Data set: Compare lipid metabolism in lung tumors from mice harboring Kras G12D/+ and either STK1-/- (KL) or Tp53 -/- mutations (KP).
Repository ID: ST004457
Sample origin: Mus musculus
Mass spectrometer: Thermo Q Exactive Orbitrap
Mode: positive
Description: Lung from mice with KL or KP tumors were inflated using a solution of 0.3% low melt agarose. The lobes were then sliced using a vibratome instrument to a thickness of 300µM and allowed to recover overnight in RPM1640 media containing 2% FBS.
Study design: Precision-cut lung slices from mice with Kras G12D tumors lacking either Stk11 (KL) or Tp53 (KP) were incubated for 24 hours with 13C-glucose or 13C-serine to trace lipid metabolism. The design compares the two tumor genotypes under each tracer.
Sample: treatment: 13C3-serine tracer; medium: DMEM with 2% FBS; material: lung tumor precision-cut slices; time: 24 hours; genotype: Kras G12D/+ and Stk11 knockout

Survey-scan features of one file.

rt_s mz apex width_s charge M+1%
738 730.575 1.3e6 7 - -
739 521.457 5.8e6 6 1 41
739 556.494 3.9e6 6 1 41
739 688.528 1.2e6 6 - -
739 690.544 1.1e6 10 - -
739 773.529 9.8e5 5 - -
739 522.525 9.4e5 4 - -
739 697.592 8.1e5 7 - -
739 1482.148 5.0e6 5 1 77
739 1536.136 2.3e6 7 - -
739 1514.143 1.7e6 6 - -
739 1629.205 1.2e6 4 1 63
739 1584.138 1.2e6 4 - -
739 524.531 1.1e6 5 - -
739 609.524 8.9e5 14 - -
740 1586.150 1.9e6 5 1 80
740 1563.207 1.8e6 4 1 60
740 580.493 1.5e6 4 1 58
740 704.524 1.1e6 10 - -
740 797.635 3.2e6 10 - -
740 703.575 2.1e6 21 1 46
740 767.686 1.7e6 10 - -
740 1560.138 1.6e6 6 1 103
740 1537.191 1.4e6 5 1 109
740 611.540 8.9e5 4 - -
740 693.562 8.9e5 13 - -
740 1602.188 8.7e5 4 - -
740 957.811 8.6e5 4 - -
740 721.559 7.9e5 7 - -
741 732.590 5.5e6 7 1 33
741 900.802 5.4e6 25 - -
741 1552.128 4.5e6 5 1 129
741 856.582 3.2e6 5 1 70
741 745.621 2.6e6 5 - -
741 824.770 2.6e6 13 1 58
741 814.535 2.1e6 4 - -
741 680.525 2.0e6 5 1 48
741 1582.178 2.0e6 3 1 89
741 1542.089 1.7e6 3 1 77
741 1628.201 1.6e6 3 - -
741 1581.204 1.5e6 7 - -
741 802.626 1.4e6 5 - -
741 812.544 1.4e6 5 - -
741 804.591 1.2e6 7 1 64
741 1516.076 1.2e6 6 - -
741 746.511 9.3e5 4 - -
741 743.542 8.9e5 7 - -
741 595.472 8.9e5 4 - -
741 828.611 6.9e5 6 - -
741 1526.114 3.6e6 5 1 104
741 1668.195 3.1e6 4 1 105
741 798.601 2.2e6 5 1 59
741 613.483 1.6e6 5 - -
741 780.554 1.2e6 18 - -
742 1626.147 2.3e6 4 1 121
742 1518.089 1.8e6 9 1 84
742 1541.135 1.2e6 10 - -
742 861.668 1.2e6 4 - -
742 1558.121 1.1e6 6 1 104
743 1584.097 2.0e6 4 1 132
743 1604.198 1.9e6 6 1 80
743 1311.852 1.5e6 7 - -
743 776.617 1.5e6 5 - -
743 1537.142 1.5e6 4 1 110
743 862.785 8.0e5 9 - -
743 1528.126 4.2e6 5 1 52
743 651.535 2.5e6 5 1 46
743 1562.152 2.1e6 6 1 51
743 1593.167 1.7e6 3 - -
743 1517.080 1.2e6 5 - -
743 815.539 1.1e6 4 - -
744 1602.145 6.0e6 4 1 97
744 832.583 5.5e6 6 1 54
744 762.544 4.8e6 7 1 56
744 1337.868 3.7e6 12 - -
744 1558.178 3.6e6 4 1 93
744 1494.089 1.6e6 6 - -
744 1493.079 1.1e6 6 - -
744 1560.098 3.5e6 4 1 92
744 1517.134 2.1e6 4 - -
744 791.539 1.9e6 7 - -
744 780.590 1.7e6 7 1 63
744 1580.198 1.2e6 10 - -
744 768.689 1.1e6 7 - -
744 627.503 6.7e5 5 - -
745 1539.154 1.0e6 4 - -
745 627.535 4.9e6 6 1 41
745 1502.114 4.2e6 6 1 95
745 1552.171 3.5e6 5 1 101
745 1534.179 3.0e6 5 1 86
745 1467.157 2.9e6 5 - -
745 861.620 1.4e6 5 - -
745 1312.855 1.2e6 7 - -
745 1444.111 1.1e6 9 - -
745 807.609 6.6e5 6 - -
746 1536.098 7.0e6 5 1 84
746 1495.094 1.3e6 5 1 81
746 589.483 1.0e6 6 - -
746 1563.111 1.0e6 7 - -
746 1488.176 9.8e5 7 1 67
